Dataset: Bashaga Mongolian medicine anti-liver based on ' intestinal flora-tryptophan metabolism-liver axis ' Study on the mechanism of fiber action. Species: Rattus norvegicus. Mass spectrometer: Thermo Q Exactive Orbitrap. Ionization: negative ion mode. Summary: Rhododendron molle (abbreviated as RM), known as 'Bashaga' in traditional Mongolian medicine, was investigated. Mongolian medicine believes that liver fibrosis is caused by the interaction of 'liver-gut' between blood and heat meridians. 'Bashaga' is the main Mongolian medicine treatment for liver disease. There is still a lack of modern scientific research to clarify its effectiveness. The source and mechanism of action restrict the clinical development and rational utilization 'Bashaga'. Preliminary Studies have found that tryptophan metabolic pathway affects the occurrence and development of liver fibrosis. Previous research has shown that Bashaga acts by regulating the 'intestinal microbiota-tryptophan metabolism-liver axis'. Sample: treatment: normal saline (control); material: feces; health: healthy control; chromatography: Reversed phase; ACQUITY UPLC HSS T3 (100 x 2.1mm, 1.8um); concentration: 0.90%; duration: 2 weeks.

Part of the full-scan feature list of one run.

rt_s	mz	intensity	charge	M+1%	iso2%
121	216.889	2.1e4	-	-	-
121	337.877	1.9e4	-	-	-
121	186.855	1.8e4	-	-	-
121	236.853	1.8e4	-	-	-
123	226.824	3.2e5	-	-	-
123	176.836	2.7e5	-	-	-
123	178.833	2.6e5	-	-	-
123	103.919	2.4e5	-	-	-
123	163.928	1.3e5	-	-	-
123	124.890	1.2e5	-	-	-
123	201.801	1.2e5	-	-	-
123	127.869	1.2e5	-	-	-
123	317.937	1.1e5	-	-	-
123	163.896	9.1e4	-	-	-
123	203.845	8.1e4	-	-	-
123	180.830	8.0e4	-	-	-
123	177.844	7.8e4	-	-	-
123	319.934	6.9e4	-	-	-
123	196.885	6.8e4	-	-	-
123	337.994	6.6e4	-	-	-
123	104.927	6.5e4	-	-	-
123	220.834	5.7e4	-	-	-
123	344.956	5.4e4	-	-	-
123	119.906	5.0e4	-	-	-
123	247.854	4.3e4	-	-	-
123	231.894	3.9e4	-	-	-
123	206.824	3.8e4	-	-	-
123	228.821	3.7e4	-	-	-
123	200.858	3.7e4	-	-	-
123	183.876	2.9e4	-	-	-
123	214.859	2.8e4	-	-	-
123	218.868	2.1e4	-	-	-
123	131.070	2.0e4	-	-	-
125	350.109	1.6e5	1	36	-
125	244.046	8.8e4	-	-	-
125	261.942	8.4e4	-	-	-
125	228.966	5.0e4	-	-	-
125	234.910	4.6e4	-	-	-
125	344.865	4.2e4	-	-	-
125	718.127	3.9e4	-	-	-
125	333.131	3.8e4	-	-	-
125	123.945	3.6e4	-	-	-
125	209.919	3.3e4	-	-	-
125	217.952	2.7e4	-	-	-
125	151.006	2.5e4	-	-	-
125	174.933	1.9e4	-	-	-
127	665.215	4.5e5	1	29	-
127	202.029	4.1e5	-	-	-
127	101.023	3.5e5	-	-	-
127	236.023	3.5e5	-	-	-
127	233.972	3.4e5	-	-	-
127	459.136	2.8e5	1	18	-
127	476.126	2.2e5	1	14	-
127	244.939	2.1e5	-	-	-
127	519.157	2.1e5	1	17	-
127	827.268	2.1e5	1	31	-
127	184.072	1.9e5	-	-	-
127	536.147	1.8e5	1	22	-
127	728.211	1.8e5	1	26	-
127	200.949	1.7e5	-	-	-
127	231.098	1.6e5	-	-	-
127	473.151	1.5e5	1	22	-
127	140.082	1.5e5	-	-	-
127	187.108	1.4e5	-	-	-
127	242.078	1.4e5	-	-	-
127	711.220	1.4e5	1	28	-
127	197.042	1.4e5	-	-	-
127	209.012	1.3e5	-	-	-
127	413.130	1.2e5	-	-	-
127	266.071	1.2e5	-	-	-
127	228.099	1.1e5	-	-	-
127	208.028	1.1e5	-	-	-
127	217.119	1.1e5	-	-	-
127	649.184	1.0e5	-	-	-
127	252.946	1.0e5	-	-	-
127	314.055	9.7e4	-	-	-
127	269.879	9.0e4	-	-	-
127	681.209	8.8e4	-	-	-
127	261.929	8.7e4	-	-	-
127	254.071	7.9e4	-	-	-
127	306.113	7.8e4	-	-	-
127	166.995	7.5e4	-	-	-
127	289.937	7.5e4	-	-	-
127	271.876	7.4e4	-	-	-
127	285.943	6.9e4	-	-	-
127	783.150	6.8e4	-	-	-
127	489.146	6.5e4	-	-	-
127	621.189	6.4e4	-	-	-
127	890.263	6.4e4	-	-	-
127	264.145	5.8e4	-	-	-
127	701.191	5.8e4	-	-	-
127	643.173	5.7e4	-	-	-
127	116.930	5.6e4	-	-	-
127	591.087	5.4e4	-	-	-
127	315.862	5.2e4	-	-	-
127	233.012	5.1e4	-	-	-
127	163.006	5.0e4	-	-	-
127	873.273	4.9e4	-	-	-
127	449.107	4.9e4	-	-	-
127	229.992	4.9e4	-	-	-
127	531.066	4.7e4	-	-	-
127	178.017	4.5e4	-	-	-
127	245.957	4.4e4	-	-	-
127	204.087	4.4e4	-	-	-
127	163.024	4.4e4	-	-	-
127	201.087	4.2e4	-	-	-
127	250.003	4.0e4	-	-	-
127	361.126	3.9e4	-	-	-
127	268.050	3.6e4	-	-	-
127	273.109	3.6e4	-	-	-
127	262.057	3.5e4	-	-	-
127	267.018	3.1e4	-	-	-
127	116.933	3.1e4	-	-	-
127	551.173	3.1e4	-	-	-
127	319.115	3.0e4	-	-	-
127	280.013	3.0e4	-	-	-
127	171.077	2.9e4	-	-	-
127	116.034	2.5e4	-	-	-
127	173.092	2.1e4	-	-	-
129	399.115	4.0e5	1	21	-
129	245.078	3.8e5	-	-	-
129	206.996	2.8e5	-	-	-
129	150.041	2.4e5	-	-	-
129	288.120	1.6e5	-	-	-
129	171.946	1.6e5	-	-	-
129	198.088	1.3e5	-	-	-
129	262.130	1.3e5	-	-	-
129	305.136	1.3e5	-	-	-
129	149.045	1.3e5	-	-	-
129	305.081	1.0e5	-	-	-
129	309.040	9.6e4	-	-	-
129	188.949	8.2e4	-	-	-
129	172.097	6.6e4	-	-	-
129	388.046	5.2e4	-	-	-
129	174.076	5.0e4	-	-	-
129	263.034	5.0e4	-	-	-
129	244.119	4.6e4	-	-	-
129	234.007	4.5e4	-	-	-
129	218.103	4.0e4	-	-	-
129	227.023	3.8e4	-	-	-
129	371.120	3.8e4	-	-	-
129	509.128	3.7e4	-	-	-
129	278.125	3.7e4	-	-	-
129	575.183	3.6e4	-	-	-
129	266.034	3.4e4	-	-	-
129	178.883	2.9e4	-	-	-
129	318.131	2.7e4	-	-	-
131	615.177	5.4e4	-	-	-
131	213.889	5.3e4	-	-	-
131	211.028	4.3e4	-	-	-
131	212.945	3.7e4	-	-	-
131	528.194	2.7e4	-	-	-
131	325.114	2.3e4	-	-	-
133	280.104	1.4e5	-	-	-
133	205.028	1.1e5	-	-	-
133	190.071	5.8e4	-	-	-
136	275.125	2.5e5	1	11	-
136	148.043	1.9e5	-	-	-
136	293.974	1.6e5	-	-	-
136	273.966	9.2e4	-	-	-
136	206.012	7.8e4	-	-	-
136	362.876	7.6e4	-	-	-
136	310.964	6.5e4	-	-	-
136	334.035	6.3e4	-	-	-
136	188.912	4.9e4	-	-	-
136	156.894	4.4e4	-	-	-
136	233.953	4.0e4	-	-	-
136	187.904	3.8e4	-	-	-
136	296.089	3.5e4	-	-	-
138	161.913	3.3e5	-	-	-
138	137.035	3.2e5	-	-	-
138	221.950	3.0e5	-	-	-
138	146.965	2.3e5	-	-	-
138	282.866	1.7e5	-	-	-
138	284.863	1.4e5	-	-	-
138	240.924	1.3e5	-	-	-
138	284.958	1.1e5	-	-	-
138	267.955	1.1e5	-	-	-
138	175.060	9.5e4	-	-	-
138	511.178	8.7e4	-	-	-
138	303.936	7.5e4	-	-	-
138	312.953	6.8e4	-	-	-
138	143.045	6.6e4	-	-	-
138	292.895	6.3e4	-	-	-
138	309.885	5.6e4	-	-	-
138	286.860	4.8e4	-	-	-
138	187.850	4.1e4	-	-	-
138	284.945	4.1e4	-	-	-
138	236.961	3.7e4	-	-	-
138	223.965	3.5e4	-	-	-
138	205.935	3.3e4	-	-	-
138	295.939	2.7e4	-	-	-
138	274.120	2.5e4	-	-	-
138	227.894	2.0e4	-	-	-
138	154.868	2.0e4	-	-	-
140	190.928	3.4e5	-	-	-
140	307.856	2.0e5	-	-	-
140	261.851	1.8e5	-	-	-
140	252.916	1.8e5	-	-	-
140	224.921	1.4e5	-	-	-
140	145.930	1.3e5	-	-	-
140	146.922	1.3e5	-	-	-
140	216.881	1.2e5	-	-	-
140	204.863	1.0e5	-	-	-
140	352.854	9.6e4	-	-	-
140	309.857	6.8e4	-	-	-
140	286.897	6.8e4	-	-	-
140	162.893	6.7e4	-	-	-
140	188.858	6.6e4	-	-	-
140	225.897	6.6e4	-	-	-
140	278.841	6.2e4	-	-	-
140	163.940	5.8e4	-	-	-
140	217.861	5.7e4	-	-	-
140	272.089	5.7e4	-	-	-
140	149.912	5.6e4	-	-	-
140	160.892	5.0e4	-	-	-
140	192.928	4.7e4	-	-	-
140	159.893	4.6e4	-	-	-
140	185.056	4.5e4	-	-	-
140	116.923	4.0e4	-	-	-
140	218.853	3.8e4	-	-	-
140	162.913	3.6e4	-	-	-
140	189.850	3.6e4	-	-	-
140	174.863	3.5e4	-	-	-
140	311.852	3.4e4	-	-	-
140	180.918	3.1e4	-	-	-
140	259.856	2.7e4	-	-	-
140	206.824	2.5e4	-	-	-
140	210.949	2.2e4	-	-	-
140	179.910	2.1e4	-	-	-
144	144.922	2.6e5	-	-	-
144	476.126	1.3e5	-	-	-
144	698.199	1.1e5	-	-	-
146	401.130	3.4e5	-	-	-
146	665.215	3.3e5	-	-	-
146	473.151	3.2e5	-	-	-
146	545.173	3.1e5	-	-	-
146	591.178	3.0e5	1	23	-
146	608.168	2.8e5	-	-	-
146	677.214	2.5e5	-	-	-
146	350.110	2.4e5	-	-	-
146	711.220	2.3e5	-	-	-
146	171.910	2.3e5	-	-	-
146	723.220	2.2e5	-	-	-
146	635.204	2.2e5	1	29	-
146	236.023	2.1e5	-	-	-
146	129.018	2.1e5	-	-	-
146	341.109	2.1e5	-	-	-
146	232.082	2.0e5	-	-	-
146	827.268	1.7e5	-	-	-
146	198.088	1.6e5	-	-	-
146	399.115	1.6e5	-	-	-
146	335.092	1.5e5	-	-	-
146	320.045	1.5e5	-	-	-
146	603.178	1.5e5	-	-	-
146	563.183	1.5e5	-	-	-
146	116.920	1.5e5	-	-	-
146	100.932	1.4e5	-	-	-
146	390.014	1.4e5	-	-	-
146	168.066	1.4e5	-	-	-
146	424.183	1.4e5	-	-	-
146	519.157	1.4e5	-	-	-
146	296.081	1.3e5	-	-	-
146	681.209	1.3e5	-	-	-
146	258.110	1.3e5	-	-	-
146	179.001	1.3e5	-	-	-
146	413.130	1.3e5	-	-	-
146	193.017	1.2e5	-	-	-
146	217.017	1.2e5	-	-	-
146	132.922	1.1e5	-	-	-
146	150.055	1.1e5	-	-	-
146	247.028	1.0e5	-	-	-
146	347.110	1.0e5	-	-	-
146	201.051	9.8e4	-	-	-
146	261.008	9.8e4	-	-	-
146	190.072	9.2e4	-	-	-
146	797.257	8.9e4	-	-	-
146	138.019	8.8e4	-	-	-
146	267.018	8.1e4	-	-	-
146	246.135	8.0e4	-	-	-
146	220.082	7.8e4	-	-	-
146	300.120	7.8e4	-	-	-
146	221.066	7.7e4	-	-	-
146	989.318	7.7e4	-	-	-
146	271.130	7.3e4	-	-	-
146	721.204	7.0e4	-	-	-
146	276.073	6.8e4	-	-	-
146	255.018	6.8e4	-	-	-
146	113.925	6.4e4	-	-	-
146	311.099	6.1e4	-	-	-
146	328.152	5.8e4	-	-	-
146	338.055	5.6e4	-	-	-
146	160.024	5.1e4	-	-	-
146	291.018	5.0e4	-	-	-
146	117.918	4.9e4	-	-	-
146	339.094	4.8e4	-	-	-
146	128.009	4.3e4	-	-	-
146	226.083	4.2e4	-	-	-
148	172.061	3.9e5	-	-	-
148	619.172	3.7e5	1	25	-
148	320.099	2.7e5	-	-	-
148	200.056	2.5e5	-	-	-
148	186.040	2.5e5	-	-	-
148	160.061	2.3e5	-	-	-
148	301.104	2.1e5	-	-	-
148	337.044	2.0e5	-	-	-
148	222.044	1.9e5	-	-	-
148	605.194	1.8e5	-	-	-
148	303.120	1.6e5	-	-	-
148	427.146	1.6e5	-	-	-
148	133.050	1.5e5	-	-	-
148	237.007	1.5e5	-	-	-
148	260.078	1.3e5	-	-	-
148	360.072	1.3e5	-	-	-
148	207.033	1.3e5	-	-	-
148	243.099	1.3e5	-	-	-
148	216.051	1.3e5	-	-	-
148	228.099	1.2e5	-	-	-
148	813.251	1.2e5	-	-	-
148	767.246	1.2e5	-	-	-
148	195.033	1.1e5	-	-	-
148	167.037	9.6e4	-	-	-
148	253.039	9.5e4	-	-	-
148	249.007	9.0e4	-	-	-
148	227.023	8.8e4	-	-	-
148	429.125	8.2e4	-	-	-
148	332.146	8.1e4	-	-	-
148	333.131	7.7e4	-	-	-
148	191.019	7.6e4	-	-	-
148	737.234	7.1e4	-	-	-
148	287.125	7.1e4	-	-	-
148	365.066	7.0e4	-	-	-
148	189.040	7.0e4	-	-	-
148	246.062	6.4e4	-	-	-
148	307.061	6.2e4	-	-	-
148	325.115	6.0e4	-	-	-
148	266.034	5.8e4	-	-	-
148	272.125	5.8e4	-	-	-
148	349.125	5.0e4	-	-	-
148	181.017	4.8e4	-	-	-
148	286.105	4.8e4	-	-	-
151	495.185	3.5e5	-	-	-
151	173.081	3.5e5	-	-	-
151	180.066	2.4e5	-	-	-
151	154.050	2.3e5	-	-	-
151	839.231	2.0e5	-	-	-
151	234.008	1.9e5	-	-	-
151	281.034	1.9e5	-	-	-
151	282.085	1.9e5	-	-	-
151	222.991	1.8e5	-	-	-
151	357.050	1.8e5	-	-	-
151	270.110	1.7e5	-	-	-
151	289.141	1.7e5	-	-	-
151	245.012	1.7e5	-	-	-
151	152.034	1.6e5	-	-	-
151	170.045	1.6e5	-	-	-
151	144.066	1.6e5	-	-	-
151	234.098	1.5e5	-	-	-
151	238.072	1.5e5	-	-	-
151	781.225	1.4e5	-	-	-
151	677.178	1.4e5	-	-	-
151	223.028	1.4e5	-	-	-
151	203.056	1.3e5	-	-	-
151	224.093	1.3e5	-	-	-
151	305.081	1.2e5	-	-	-
151	284.125	8.7e4	-	-	-
151	294.029	8.5e4	-	-	-
151	308.045	8.4e4	-	-	-
151	215.056	7.4e4	-	-	-
151	164.035	7.2e4	-	-	-
151	383.120	7.0e4	-	-	-
151	333.029	6.8e4	-	-	-
151	242.115	6.5e4	-	-	-
151	191.056	6.1e4	-	-	-
151	239.023	6.1e4	-	-	-
151	226.119	5.9e4	-	-	-
151	177.076	5.7e4	-	-	-
151	345.040	5.4e4	-	-	-
151	302.089	5.3e4	-	-	-
151	112.998	5.2e4	-	-	-
151	485.152	5.0e4	-	-	-
151	330.131	4.9e4	-	-	-
151	323.099	4.7e4	-	-	-
151	391.136	4.5e4	-	-	-
151	307.013	3.6e4	-	-	-
151	297.146	3.5e4	-	-	-
153	202.072	4.6e5	-	-	-
153	266.090	4.2e5	-	-	-
153	204.981	4.2e5	-	-	-
153	355.100	3.6e5	-	-	-
153	230.067	3.2e5	-	-	-
153	273.073	2.5e5	-	-	-
153	279.018	2.4e5	-	-	-
153	221.012	2.3e5	-	-	-
153	204.087	1.9e5	-	-	-
153	120.044	1.8e5	-	-	-
153	272.078	1.6e5	-	-	-
153	248.023	1.5e5	-	-	-
153	250.039	1.5e5	-	-	-
153	302.136	1.3e5	-	-	-
